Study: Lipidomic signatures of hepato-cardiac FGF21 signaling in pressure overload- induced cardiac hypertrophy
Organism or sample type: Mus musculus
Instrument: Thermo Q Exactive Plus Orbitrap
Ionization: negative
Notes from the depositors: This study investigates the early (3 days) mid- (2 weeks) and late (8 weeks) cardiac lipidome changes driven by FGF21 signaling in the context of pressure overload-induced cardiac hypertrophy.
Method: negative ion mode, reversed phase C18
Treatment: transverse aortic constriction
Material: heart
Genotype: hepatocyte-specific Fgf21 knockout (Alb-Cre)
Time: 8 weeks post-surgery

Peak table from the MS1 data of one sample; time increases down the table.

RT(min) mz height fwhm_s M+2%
8.15 1458.0917 1.5e5 8 44
8.15 872.5646 1.5e5 14 -
8.15 847.4422 1.5e5 9 -
8.15 866.5929 1.1e5 11 -
8.16 433.0118 8.1e4 20 -
8.16 605.0435 6.3e4 18 -
8.16 727.0606 5.9e4 3 -
8.17 164.8943 3.7e5 11 -
8.17 200.9391 2.9e5 50 -
8.17 798.4401 1.7e5 9 -
8.17 814.4334 8.8e4 9 -
8.17 834.5666 7.4e4 13 -
8.17 437.0232 7.2e4 31 -
8.17 627.0283 7.0e4 15 -
8.17 796.5459 6.8e4 10 -
8.17 177.8878 6.6e4 29 -
8.17 545.0424 6.3e4 26 -
8.17 876.3944 6.2e4 6 -
8.17 279.1637 6.2e4 24 -
8.17 174.8869 6.0e4 9 -
8.19 198.9409 3.9e5 12 -
8.19 818.5710 3.6e5 9 -
8.19 918.5545 3.1e5 12 20
8.19 850.5612 2.5e5 19 -
8.19 164.8878 1.6e5 6 -
8.19 311.1635 9.5e4 43 -
8.19 162.8872 8.5e4 26 -
8.19 241.0101 8.3e4 32 -
8.19 839.5643 8.1e4 15 -
8.19 842.5924 7.5e4 10 -
8.19 283.0011 7.2e4 35 -
8.19 467.0140 6.9e4 12 -
8.19 160.8876 6.8e4 33 -
8.19 647.0524 6.6e4 17 -
8.19 264.9908 6.6e4 32 -
8.19 823.5735 6.5e4 13 -
8.19 565.0119 6.4e4 10 -
8.19 741.5927 6.4e4 8 -
8.19 826.5618 6.2e4 11 -
8.19 675.0471 6.0e4 19 -
8.19 277.0106 6.0e4 19 -
8.21 953.5062 3.0e5 14 25
8.21 952.5077 2.1e5 14 -
8.21 176.8865 1.0e5 52 -
8.21 238.9319 6.8e4 54 -
8.21 166.8899 6.7e4 16 -
8.21 249.0154 6.1e4 18 -
8.21 451.0391 6.0e4 22 -
8.22 824.5815 7.4e4 8 -
8.22 497.0246 7.1e4 16 -
8.22 487.0208 6.9e4 36 -
8.22 371.0153 6.6e4 38 -
8.24 860.5902 1.7e5 15 -
8.24 878.5736 1.4e5 7 -
8.24 281.2487 1.0e5 11 -
8.24 291.0073 8.8e4 35 -
8.24 746.5620 7.7e4 8 -
8.24 787.5496 6.7e4 11 -
8.24 537.0178 6.3e4 17 -
8.24 551.0334 6.1e4 35 -
8.24 257.0050 5.9e4 31 -
8.24 909.4590 1.2e5 7 -
8.24 742.6324 8.0e4 13 -
8.24 908.4606 6.0e4 5 -
8.24 284.9969 5.9e4 10 -
8.24 429.0369 5.9e4 32 -
8.26 843.5934 1.6e5 30 -
8.26 827.6287 1.3e5 11 -
8.26 186.1125 1.2e5 34 -
8.26 279.1715 7.8e4 32 -
8.26 180.9885 7.8e4 40 -
8.26 230.9876 7.2e4 6 -
8.26 864.6131 6.8e4 5 -
8.27 876.4501 6.5e4 8 -
8.27 597.0554 6.1e4 15 -
8.28 186.9977 1.0e5 36 -
8.28 308.9983 5.9e4 9 -
8.29 599.5010 2.3e5 8 -
8.29 935.4106 6.6e4 5 -
8.29 245.0038 6.5e4 5 -
8.29 936.4106 6.5e4 9 -
8.31 696.4886 8.0e4 8 -
8.31 210.8470 6.4e4 10 -
8.31 839.6003 6.1e4 6 -
8.32 178.8575 2.0e5 4 -
8.32 938.4106 9.0e4 9 -
8.32 545.0255 6.0e4 25 -
8.33 860.4548 2.5e5 9 -
8.33 941.4725 1.2e5 8 -
8.33 871.5832 1.0e5 9 -
8.33 453.0185 7.1e4 22 -
8.33 431.0161 6.4e4 10 -
8.33 744.5394 6.1e4 7 -
8.33 395.0353 6.1e4 7 -
8.35 177.8588 2.2e5 9 -
8.35 808.5506 1.5e5 14 -
8.35 176.8580 9.6e4 5 -
8.35 214.8507 9.2e4 7 -
8.35 483.0087 8.6e4 28 -
8.35 571.0410 7.3e4 6 -
8.35 862.5605 7.3e4 15 -
8.35 527.0346 7.0e4 10 -
8.35 533.0424 7.0e4 28 -
8.35 150.8882 6.7e4 23 -
8.35 445.0116 6.7e4 16 -
8.35 356.9992 6.6e4 5 -
8.36 209.8490 1.3e5 20 -
8.36 833.6020 9.2e4 11 -
8.36 212.9973 8.6e4 28 -
8.36 179.8561 8.4e4 12 -
8.36 262.9950 7.1e4 31 -
8.36 195.0064 6.7e4 33 -
8.38 838.5966 1.2e5 15 -
8.38 250.9947 1.2e5 40 -
8.38 1003.5221 1.0e5 6 -
8.38 611.0340 9.2e4 9 -
8.38 413.0261 8.5e4 12 -
8.38 214.8456 7.9e4 9 -
8.39 767.5441 1.4e5 9 -
8.39 968.5698 1.3e5 8 -
8.39 862.5975 1.3e5 10 -
8.39 824.4543 1.2e5 9 -
8.39 844.5646 9.7e4 6 -
8.39 235.0030 8.1e4 7 -
8.39 547.0582 6.5e4 33 -
8.39 509.0438 6.5e4 10 -
8.39 271.0210 6.0e4 14 -
8.40 795.5732 2.5e5 6 -
8.40 349.0130 1.3e5 17 -
8.40 913.5822 1.1e5 6 -
8.40 381.0199 7.7e4 7 -
8.40 519.0268 7.7e4 14 -
8.41 230.9880 8.8e4 8 -
8.41 405.0179 7.1e4 2 -
8.41 549.0376 6.4e4 21 -
8.41 657.0565 6.1e4 34 -
8.42 858.6040 2.2e5 9 -
8.42 603.0473 7.1e4 6 -
8.43 794.5705 3.6e5 10 -
8.43 908.4654 1.3e5 14 -
8.43 477.0383 8.1e4 7 -
8.43 786.5470 6.9e4 8 -
8.43 971.4258 3.7e5 16 -
8.43 795.5538 2.0e5 11 -
8.43 340.2036 9.9e4 5 -
8.43 206.9878 7.4e4 21 -
8.43 631.0414 6.4e4 32 -
8.44 178.8574 1.6e5 5 -
8.44 188.9970 1.0e5 48 -
8.44 267.0096 1.0e5 10 -
8.44 299.0162 7.2e4 10 -
8.44 240.8249 6.3e4 11 -
8.46 907.4621 3.9e5 14 -
8.46 834.5663 1.8e5 14 -
8.46 777.5659 1.4e5 7 -
8.46 325.1805 1.2e5 24 -
8.47 888.4713 4.0e5 12 -
8.47 214.9929 1.2e5 11 -
8.47 197.7627 6.0e4 7 -
8.48 940.4708 2.6e5 17 -
8.48 791.2701 2.1e5 7 -
8.48 327.2333 1.1e5 13 -
8.50 858.5275 2.1e5 10 -
8.50 150.8882 7.7e4 14 -
8.51 283.2641 1.8e5 8 -
8.51 972.4289 1.3e5 5 -
8.51 789.8159 1.0e5 12 -
8.52 802.6174 1.4e5 11 -
8.52 941.4724 1.3e5 9 -
8.52 779.5657 8.9e4 5 -
8.53 938.4711 2.1e5 16 -
8.53 726.6457 8.9e4 20 -
8.54 206.8499 1.8e5 10 -
8.54 859.5310 1.2e5 6 -
8.54 311.1638 1.2e5 12 -
8.54 507.0283 7.0e4 5 -
8.55 200.8580 3.2e5 12 -
8.55 174.8598 2.6e5 8 -
8.55 916.4816 1.8e5 5 -
8.55 182.8605 1.8e5 9 -
8.55 233.0038 1.2e5 14 -
8.55 445.0318 1.0e5 4 -
8.55 214.8507 8.6e4 8 -
8.55 334.8552 8.0e4 5 -
8.55 821.5898 7.6e4 4 -
8.55 485.0249 6.9e4 7 -
8.55 309.1744 6.5e4 5 -
8.55 509.0442 6.0e4 12 -
8.57 178.8577 2.7e5 8 -
8.57 177.8588 2.3e5 8 -
8.57 212.8486 2.3e5 6 -
8.57 700.5300 2.2e5 9 -
8.57 182.8555 1.7e5 10 -
8.57 179.8590 1.5e5 12 -
8.57 730.6192 1.0e5 19 -
8.57 431.0160 8.2e4 12 -
8.57 463.0225 7.0e4 8 -
8.57 625.0502 6.0e4 16 -
8.57 297.2437 5.9e4 10 -
8.58 176.8583 1.3e5 5 -
8.58 179.8559 8.7e4 8 -
8.58 849.4574 6.1e4 3 -
8.60 158.8917 2.0e5 11 -
8.60 1029.5388 8.9e4 7 -
8.60 330.8575 6.1e4 5 -
8.60 994.5861 5.9e4 6 -
8.61 774.5455 2.8e5 11 -
8.61 245.8243 6.8e4 10 -
8.61 230.9875 6.6e4 3 -
8.61 611.0342 6.4e4 58 -
8.63 690.5087 3.6e5 8 -
8.63 736.5298 2.0e5 8 -
8.63 906.6248 1.4e5 8 -
8.63 243.8240 9.5e4 10 -
8.63 300.9919 6.0e4 33 -
8.64 159.9776 6.5e4 15 -
8.64 583.0400 6.1e4 54 -
8.64 308.9980 6.0e4 30 -
8.65 818.5738 1.8e5 4 -
8.65 246.8236 1.7e5 14 -
8.65 242.9057 1.7e5 6 -
8.65 244.8228 1.2e5 10 -
8.65 240.8249 1.0e5 11 -
8.65 199.8503 9.1e4 8 -
8.65 242.8233 7.7e4 8 -
8.65 479.0339 7.3e4 160 -
8.67 608.5268 4.1e5 8 -
8.67 172.0968 3.6e5 32 -
8.67 763.6043 1.2e5 27 -
8.67 201.8581 8.6e4 15 -
8.67 907.6280 7.8e4 8 -
8.67 243.8992 6.4e4 4 -
8.67 455.0144 6.3e4 49 -
8.69 789.6143 1.2e5 9 -
8.69 850.5616 1.1e5 30 -
8.69 726.5465 8.8e4 8 -
8.69 625.5170 8.6e4 8 -
8.70 323.0137 1.0e5 31 -
8.72 762.5454 2.7e5 9 -
8.72 777.6139 2.5e5 9 -
8.72 767.5435 2.4e5 8 -
8.72 335.0140 6.2e4 9 -
8.73 241.0102 9.2e4 29 -
8.73 226.9943 7.2e4 56 -
8.73 840.6230 7.2e4 11 -
8.73 509.0243 5.9e4 28 -
8.74 233.9303 9.6e4 25 -
8.74 784.5507 8.7e4 11 -
8.74 533.0427 6.1e4 27 -
8.75 192.9885 8.8e4 56 -
8.75 209.0036 6.9e4 23 -
8.75 347.0139 6.0e4 16 -
8.76 159.8837 3.0e5 28 -
8.76 838.5975 1.7e5 12 -
8.76 236.9300 1.3e5 24 -
8.76 333.0185 7.8e4 55 -
8.76 821.5676 6.8e4 17 -
8.76 451.0394 6.6e4 53 -
8.77 164.8879 1.3e5 23 -
8.77 848.5867 1.1e5 13 -
8.77 176.8865 8.8e4 32 -
8.78 187.8878 4.2e5 57 -
8.78 158.8848 2.7e5 28 -
8.78 234.9292 1.0e5 24 -
8.78 206.9719 6.8e4 24 -
8.78 230.9878 6.7e4 13 -
8.78 793.5802 6.4e4 11 -
8.78 399.0102 6.1e4 7 -
8.79 193.9258 9.0e4 34 -
8.79 222.9994 7.6e4 28 -
8.79 230.9312 7.6e4 23 -
8.79 371.0153 7.3e4 24 -
8.79 154.9913 6.9e4 59 -
8.79 742.6328 6.9e4 35 -
8.79 284.9970 6.4e4 53 -
8.79 236.9953 6.3e4 59 -
8.80 180.9724 9.8e4 16 -
8.80 267.0063 6.5e4 16 -
8.81 202.9388 3.7e5 24 -
8.81 847.5828 2.5e5 13 -
8.81 206.9417 2.3e5 24 -
8.81 203.9402 2.2e5 22 -
8.81 978.5234 1.7e5 13 -
8.81 778.5405 1.6e5 11 -
8.81 341.0042 9.2e4 32 -
8.81 175.8877 8.6e4 24 -
8.81 305.0231 8.2e4 31 -
8.81 245.0040 6.3e4 12 -
8.81 865.4531 6.2e4 11 -
8.81 340.8599 6.2e4 13 -
8.82 201.9400 4.0e5 24 -
8.82 158.8919 3.6e5 25 -
8.82 198.9409 3.5e5 23 -
8.82 770.5718 3.2e5 11 -
8.82 155.8858 2.8e5 25 -
8.82 979.5229 2.5e5 14 28
8.82 200.9392 2.2e5 24 -
8.82 178.8873 1.5e5 24 -
8.82 218.8773 1.4e5 16 -
8.82 898.5807 1.3e5 13 -
8.82 792.5769 1.1e5 14 -
8.82 262.9951 9.1e4 61 -
8.82 161.8883 8.8e4 26 -
8.82 229.0089 8.6e4 58 -
8.82 234.9996 7.3e4 59 -
8.82 403.0213 7.1e4 18 -
8.82 235.1085 6.4e4 48 -
8.82 397.0310 6.1e4 56 -
8.82 163.9123 5.9e4 13 -
8.84 944.5700 2.2e5 14 23
8.84 820.5641 1.4e5 11 -
8.84 315.0077 7.4e4 54 -
8.84 547.0216 7.0e4 106 -
8.84 369.0362 6.2e4 29 -
8.84 231.0046 6.0e4 27 -
8.84 224.9952 5.9e4 59 -
8.86 858.6154 1.8e5 13 -
8.86 786.5450 6.9e4 12 -
8.86 202.9929 6.8e4 62 -
8.86 501.0365 6.6e4 59 -
8.86 295.0013 6.2e4 31 -
8.87 804.5564 2.1e5 10 -
8.87 341.8578 8.8e4 17 -
8.87 289.0118 6.9e4 31 -
8.88 337.0297 8.3e4 54 -
8.88 449.0236 6.2e4 13 -
8.89 342.8557 1.2e5 20 -
8.89 771.5758 8.4e4 5 -
8.89 245.0041 8.1e4 16 -
8.91 200.9972 8.9e4 55 -
8.92 805.5597 1.1e5 7 -
8.92 291.0074 9.1e4 57 -
8.92 154.9730 8.8e4 15 -
8.92 182.9864 6.8e4 26 -
8.92 429.0370 6.3e4 33 -
8.92 257.0051 6.1e4 59 -
8.93 259.0009 9.8e4 29 -
8.93 243.8992 7.9e4 6 -
8.93 212.9101 7.3e4 10 -
8.93 353.0247 6.6e4 52 -
8.93 794.5712 6.5e4 10 -
8.94 204.9886 7.4e4 53 -
8.94 368.9997 6.8e4 61 -
8.94 265.0106 6.3e4 28 -
8.94 307.0024 6.1e4 28 -
8.96 736.5298 4.0e5 8 11
8.96 212.9972 8.2e4 9 -
8.96 643.0408 6.5e4 30 -
8.98 178.8568 1.4e5 8 -
8.98 210.8470 9.0e4 6 -
8.98 283.0013 7.5e4 31 -
8.98 230.9875 6.9e4 20 -
8.98 218.1293 6.0e4 31 -
8.98 413.0057 5.9e4 14 -
8.99 751.5484 1.1e5 8 -
8.99 176.8576 1.0e5 4 -
8.99 712.5295 6.7e4 12 -
9.01 637.0326 6.1e4 10 -
9.02 319.0025 6.6e4 34 -
9.02 549.0376 5.9e4 35 -
9.03 916.4717 3.1e5 15 -
9.03 180.8549 1.1e5 16 -
9.03 709.6478 7.5e4 17 -
9.03 474.2865 6.4e4 17 -
9.06 211.8462 7.4e4 12 -
9.06 715.0415 7.0e4 9 -
9.07 762.5459 3.5e5 11 -
9.07 182.8605 2.4e5 14 -
9.07 834.5281 2.3e5 14 -
9.07 864.4705 2.0e5 8 -
9.07 365.0247 8.9e4 37 -
9.07 219.0045 6.4e4 56 -
9.09 178.8577 3.8e5 13 -
9.09 914.4713 2.6e5 15 -
9.09 882.4606 2.0e5 9 35
9.09 176.8582 1.7e5 6 -
9.09 381.0199 1.0e5 6 -
9.09 609.0383 7.7e4 23 -
9.09 299.0161 7.5e4 8 -
9.09 184.8576 7.4e4 15 -
9.09 747.6174 7.2e4 7 -
9.09 575.0525 6.7e4 6 -
9.09 419.2575 6.0e4 33 -
9.09 591.0475 5.9e4 26 -
9.10 211.8492 1.2e5 13 -
9.10 214.8507 1.1e5 17 -
9.10 367.0039 8.2e4 17 -
9.10 513.0192 6.9e4 18 -
9.10 206.9879 6.9e4 55 -
9.10 212.9970 6.5e4 3 -
9.10 187.0966 6.5e4 16 -
9.10 216.8479 6.5e4 9 -
9.11 835.5309 1.1e5 14 -
9.11 463.0225 8.0e4 12 -
9.11 577.0318 6.9e4 17 -
9.12 158.8918 2.2e5 4 -
9.12 725.6420 2.2e5 16 -
9.12 539.0349 7.1e4 23 -
9.12 264.9908 6.0e4 23 -
9.13 210.8479 2.1e5 13 -
